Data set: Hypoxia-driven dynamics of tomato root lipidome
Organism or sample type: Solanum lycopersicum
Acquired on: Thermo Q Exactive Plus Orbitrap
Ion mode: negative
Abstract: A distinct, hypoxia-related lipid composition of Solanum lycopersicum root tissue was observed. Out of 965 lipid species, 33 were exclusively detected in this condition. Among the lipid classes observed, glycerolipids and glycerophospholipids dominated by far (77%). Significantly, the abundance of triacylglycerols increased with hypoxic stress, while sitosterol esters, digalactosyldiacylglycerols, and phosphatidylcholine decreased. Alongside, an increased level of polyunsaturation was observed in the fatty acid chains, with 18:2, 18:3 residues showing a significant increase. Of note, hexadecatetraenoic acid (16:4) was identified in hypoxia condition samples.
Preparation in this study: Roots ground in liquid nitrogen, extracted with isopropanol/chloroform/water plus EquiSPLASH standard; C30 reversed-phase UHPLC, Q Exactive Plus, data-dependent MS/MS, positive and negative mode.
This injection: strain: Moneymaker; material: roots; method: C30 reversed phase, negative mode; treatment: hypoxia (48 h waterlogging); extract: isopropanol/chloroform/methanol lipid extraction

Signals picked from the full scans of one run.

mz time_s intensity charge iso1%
130.9277 319 4.5e5 - -
496.9731 319 1.2e5 - -
484.9547 319 6.7e4 - -
606.3779 319 6.6e4 - -
158.9672 320 3.2e5 - -
115.9151 320 1.7e5 - -
158.9801 320 1.6e5 - -
520.9125 320 7.2e4 - -
482.9573 320 7.0e4 - -
184.8890 320 6.5e4 - -
119.9332 320 6.2e4 - -
779.4076 322 3.3e5 1 47
893.3847 322 1.7e5 1 66
118.9314 322 1.3e5 - -
949.5832 322 9.3e4 1 57
115.9405 322 8.0e4 - -
563.3361 323 6.6e4 - -
193.0274 323 6.1e4 - -
159.0384 325 1.3e5 - -
342.2075 325 1.1e5 - -
195.9237 325 6.0e4 - -
341.1426 327 4.0e5 1 17
403.1583 327 2.0e5 1 26
194.0351 327 1.3e5 - -
116.9228 327 8.3e4 - -
115.9152 328 2.1e5 - -
115.9261 328 7.3e4 - -
256.9063 330 4.2e5 - -
158.9096 330 2.2e5 - -
135.8936 330 2.1e5 - -
429.1951 330 2.0e5 1 35
115.8789 330 1.5e5 - -
428.1874 330 1.1e5 - -
218.8775 330 8.8e4 - -
280.8984 330 8.4e4 - -
112.9456 330 7.3e4 - -
116.8865 330 7.1e4 - -
100.9245 331 6.0e5 - -
130.9277 331 5.5e5 - -
136.8905 331 5.1e5 - -
201.8584 331 4.9e5 - -
349.2419 331 3.8e5 1 20
158.9690 331 3.5e5 - -
134.9206 331 3.2e5 - -
147.9201 331 2.9e5 - -
222.8779 331 2.6e5 - -
198.8638 331 2.2e5 - -
144.9586 331 2.2e5 - -
220.8771 331 2.0e5 - -
383.2594 331 1.8e5 1 31
128.9273 331 1.7e5 - -
375.2752 331 1.7e5 - -
261.9142 331 1.6e5 - -
408.3350 331 1.2e5 - -
265.1444 331 1.2e5 - -
216.8792 331 1.2e5 - -
382.1604 331 1.1e5 - -
187.8881 331 9.9e4 - -
462.2547 331 9.9e4 - -
224.8799 331 9.9e4 - -
215.8455 331 9.1e4 - -
498.9702 331 9.1e4 - -
643.1789 331 8.9e4 - -
188.8869 331 8.6e4 - -
577.0913 331 8.3e4 1 57
193.9308 331 7.9e4 - -
429.1593 331 7.8e4 - -
454.1139 331 7.6e4 - -
455.1128 331 7.6e4 - -
158.9952 331 7.5e4 - -
124.9902 331 7.1e4 - -
416.1245 331 6.8e4 - -
326.8885 331 6.8e4 - -
137.8907 331 6.3e4 - -
158.9555 331 6.2e4 - -
479.0837 331 6.0e4 - -
216.8533 333 4.7e5 - -
395.1532 333 3.3e5 1 28
102.9305 333 2.9e5 - -
665.3585 333 2.1e5 1 41
559.4731 333 1.7e5 1 48
115.9605 333 1.7e5 - -
219.8782 333 1.5e5 - -
457.1135 333 1.2e5 - -
221.8785 333 9.9e4 - -
576.0922 333 8.2e4 - -
341.2698 333 6.5e4 - -
461.2471 333 6.3e4 - -
151.0390 333 6.0e4 - -
433.2361 333 5.9e4 - -
158.9679 335 3.9e5 - -
422.1617 335 2.0e5 - -
427.1637 335 1.7e5 - -
158.9075 335 1.6e5 - -
414.1274 335 1.3e5 - -
112.9804 335 1.1e5 - -
314.8611 335 8.4e4 - -
307.9044 335 8.3e4 - -
379.1333 335 8.0e4 - -
116.9681 335 7.2e4 - -
